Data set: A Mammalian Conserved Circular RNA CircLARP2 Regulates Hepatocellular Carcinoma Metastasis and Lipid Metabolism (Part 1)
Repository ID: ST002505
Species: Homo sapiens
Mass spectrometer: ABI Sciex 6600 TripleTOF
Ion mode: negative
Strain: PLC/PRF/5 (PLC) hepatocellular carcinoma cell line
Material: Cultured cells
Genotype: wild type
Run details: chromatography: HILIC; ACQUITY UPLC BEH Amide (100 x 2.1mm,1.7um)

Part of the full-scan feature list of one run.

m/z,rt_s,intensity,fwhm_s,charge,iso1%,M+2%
199.166,2,2.1e3,1,-,-,-
265.151,2,1.3e3,4,-,-,-
250.146,3,1.9e3,9,-,-,-
119.948,3,1.1e3,2,-,-,-
129.094,3,1.1e3,2,-,-,-
239.125,3,1.3e3,10,-,-,-
248.975,4,2.5e3,2,-,-,-
166.050,4,1.2e3,2,-,-,-
199.172,4,1.9e3,4,-,-,-
152.035,4,1.4e3,14,-,-,-
217.005,4,1.3e3,2,1,13,-
158.126,6,1.4e3,4,-,-,-
199.170,10,2.3e3,24,-,-,-
305.080,12,1.9e3,4,1,27,-
248.971,12,2.7e3,12,-,-,-
183.002,12,1.2e3,7,-,-,-
158.126,12,1.5e3,12,-,-,-
129.094,12,1.2e3,4,-,-,-
225.926,13,1.6e3,15,-,-,-
219.173,13,1.3e3,8,-,-,-
138.019,14,2.5e3,14,-,-,-
143.106,14,4.3e3,21,-,-,-
213.056,15,1.8e3,5,-,-,-
63.995,15,1.3e3,3,-,-,-
220.148,16,2.1e3,5,-,-,-
239.125,16,1.2e3,7,-,-,-
219.176,16,1.4e3,25,-,-,-
183.140,17,2.2e3,2,-,-,-
223.026,18,1.4e3,20,-,-,-
231.943,18,2.5e3,15,-,-,-
185.154,18,2.6e3,14,-,-,-
217.002,18,2.2e3,18,-,-,-
61.800,19,1.5e3,11,-,-,-
94.980,19,1.1e3,10,-,-,-
220.145,19,1.4e3,4,-,-,-
219.178,19,1.4e3,5,-,-,-
255.232,19,2.7e3,14,-,-,-
135.970,19,2.4e3,9,-,-,-
141.017,20,6.5e3,28,-,-,-
183.138,20,2.4e3,11,-,-,-
665.068,20,1.3e3,4,-,-,-
664.069,20,2.3e3,5,1,39,-
501.198,20,1.1e3,4,-,-,-
100.945,21,6.9e3,3,-,-,-
82.954,21,2.3e3,3,-,-,-
239.067,21,2.1e3,3,1,16,-
316.019,21,1.2e3,3,-,-,-
166.051,21,1.1e3,11,-,-,-
692.121,22,5.6e3,4,1,53,-
283.110,22,4.3e3,4,-,-,-
221.083,22,1.3e3,9,-,-,-
209.949,22,2.7e3,26,1,17,-
179.997,22,2.5e3,4,-,-,-
143.901,22,1.7e3,3,-,-,-
211.034,22,1.2e3,5,-,-,-
369.041,23,1.9e3,5,-,-,-
188.987,23,1.7e3,3,-,-,-
375.260,23,1.1e3,4,-,-,-
321.209,24,9.1e3,3,-,-,-
197.018,24,4.2e3,5,-,-,-
248.969,24,2.7e3,6,-,-,-
188.010,24,2.6e3,3,-,-,-
347.221,24,2.5e3,4,-,-,-
335.227,24,2.0e3,3,-,-,-
375.181,24,1.8e3,3,-,-,-
257.049,24,1.7e3,3,-,-,-
107.049,24,1.3e3,4,-,-,-
213.150,24,7.9e3,3,-,-,-
186.045,24,7.1e3,5,-,-,-
172.991,24,4.0e3,5,-,-,-
550.282,24,3.6e3,3,1,37,-
378.156,24,3.4e3,4,-,-,-
203.001,24,2.4e3,9,-,-,-
553.286,24,2.3e3,2,-,-,-
188.045,24,2.3e3,6,-,-,-
468.310,24,2.1e3,3,-,-,-
201.021,24,1.9e3,9,-,-,-
451.306,24,1.2e3,3,-,-,-
464.286,24,1.1e3,5,-,-,-
337.053,25,4.4e3,5,-,-,-
367.217,25,2.7e3,4,-,-,-
409.233,25,1.9e3,6,-,-,-
437.256,25,1.7e3,4,1,37,-
453.287,25,1.1e3,3,-,-,-
268.067,25,1.1e3,5,-,-,-
257.140,25,1.1e3,3,-,-,-
250.145,26,9.9e3,4,-,-,-
425.258,26,9.0e3,3,-,-,-
431.211,26,1.9e3,3,-,-,-
469.282,26,5.8e3,3,-,-,-
447.090,26,4.7e3,3,-,-,-
1175.780,26,2.5e3,3,-,-,-
138.019,26,2.5e3,10,-,-,-
495.273,26,2.1e3,3,-,-,-
263.129,26,1.7e3,4,-,-,-
279.130,26,1.7e3,3,-,-,-
220.145,26,1.5e3,5,-,-,-
187.008,27,9.3e3,5,-,-,-
424.177,27,6.1e3,5,-,-,-
213.965,27,5.4e3,3,-,-,-
